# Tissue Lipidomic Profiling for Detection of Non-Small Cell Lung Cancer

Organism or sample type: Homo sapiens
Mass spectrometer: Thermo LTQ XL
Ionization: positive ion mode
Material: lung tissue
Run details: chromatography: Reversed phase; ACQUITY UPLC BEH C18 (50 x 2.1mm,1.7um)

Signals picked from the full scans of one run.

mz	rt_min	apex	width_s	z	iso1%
460.268	0.31	1.5e6	13	-	-
119.089	0.48	2.5e6	8	-	-
453.204	0.50	4.7e6	8	-	-
497.230	0.50	4.5e6	10	-	-
201.932	0.50	3.7e6	6	-	-
160.033	0.50	3.0e6	9	-	-
197.099	0.50	2.4e6	8	-	-
207.012	0.52	4.7e6	9	-	-
232.894	0.52	4.6e6	10	-	-
229.978	0.52	4.5e6	8	-	-
242.923	0.54	4.3e6	8	-	-
147.075	0.54	4.0e6	16	-	-
150.012	0.54	3.5e6	7	-	-
195.121	0.54	3.3e6	8	-	-
130.158	0.54	3.2e6	5	-	-
158.039	0.54	3.0e6	6	-	-
248.868	0.54	2.6e6	6	-	-
150.056	0.56	3.6e6	14	-	-
232.151	0.58	4.5e6	14	-	-
334.291	0.58	3.1e6	10	-	-
160.131	0.60	5.0e6	10	-	-
206.115	0.60	4.0e6	11	-	-
144.100	0.62	4.9e6	22	-	-
121.063	0.62	3.8e6	8	-	-
136.020	0.64	3.1e6	10	-	-
267.119	0.66	5.0e6	10	-	-
450.372	0.66	4.5e6	10	-	-
488.327	0.66	3.8e6	6	-	-
105.069	0.66	3.3e6	13	-	-
206.053	0.68	4.6e6	13	-	-
130.085	0.70	4.6e6	34	-	-
256.260	0.70	4.0e6	12	-	-
186.219	0.70	3.7e6	8	-	-
488.293	0.70	2.2e6	7	-	-
345.199	0.71	4.1e6	7	-	-
644.442	0.71	3.9e6	11	-	-
368.274	0.71	3.2e6	8	-	-
156.075	0.71	2.4e6	5	-	-
316.281	0.73	3.7e6	14	-	-
396.306	0.77	4.2e6	10	-	-
493.308	0.79	4.5e6	6	-	-
396.327	0.79	3.2e6	6	-	-
279.229	0.81	4.1e6	12	-	-
205.084	0.81	2.8e6	5	-	-
416.332	0.83	4.5e6	8	-	-
422.321	0.83	4.5e6	6	-	-
321.256	0.83	2.9e6	13	-	-
524.270	0.87	4.7e6	8	-	-
354.333	0.87	3.3e6	7	-	-
348.284	0.87	2.5e6	6	-	-
361.269	0.89	5.1e6	15	-	-
634.446	0.89	4.4e6	6	-	-
542.316	0.89	3.8e6	6	-	-
291.250	0.89	3.2e6	8	-	-
590.420	0.91	4.8e6	8	-	-
284.328	0.93	5.0e6	7	-	-
546.395	0.93	4.4e6	10	-	-
343.328	0.93	2.2e6	9	-	-
313.271	0.97	4.9e6	10	-	-
546.350	0.99	3.1e6	5	-	-
600.462	1.01	4.9e6	6	-	-
444.400	1.01	3.9e6	9	-	-
644.487	1.01	3.5e6	7	-	-
450.353	1.01	2.6e6	9	-	-
428.370	1.03	4.3e6	10	-	-
493.288	1.03	3.7e6	6	-	-
223.061	1.04	5.0e6	8	-	-
610.365	1.06	4.2e6	9	-	-
524.329	1.06	3.8e6	5	-	-
326.302	1.10	2.6e6	13	-	-
662.395	1.10	2.4e6	13	-	-
452.369	1.12	4.9e6	15	-	-
424.359	1.12	4.2e6	7	-	-
414.354	1.14	4.0e6	15	-	-
646.402	1.16	3.3e6	8	-	-
446.417	1.20	3.0e6	9	-	-
374.299	1.20	2.6e6	6	-	-
636.418	1.22	4.9e6	13	-	-
312.360	1.24	5.1e6	8	-	-
551.445	1.24	3.2e6	7	-	-
230.246	1.24	3.1e6	13	-	-
328.318	1.26	3.7e6	8	-	-
672.416	1.26	3.0e6	7	-	-
578.377	1.28	4.5e6	19	-	-
578.340	1.30	4.8e6	19	-	-
495.304	1.31	4.1e6	7	-	-
245.224	1.33	4.5e6	14	-	-
686.433	1.35	4.8e6	15	-	-
564.361	1.35	4.0e6	14	-	-
336.323	1.39	3.6e6	12	-	-
430.387	1.41	4.8e6	11	-	-
530.401	1.45	3.2e6	12	-	-
480.400	1.45	3.0e6	8	-	-
676.448	1.47	4.4e6	20	-	-
104.106	1.47	2.4e6	10	-	-
608.385	1.49	4.6e6	9	-	-
546.347	1.49	3.4e6	13	-	-
540.441	1.51	4.6e6	6	-	-
561.529	1.53	4.6e6	10	-	-
301.289	1.53	3.0e6	7	-	-
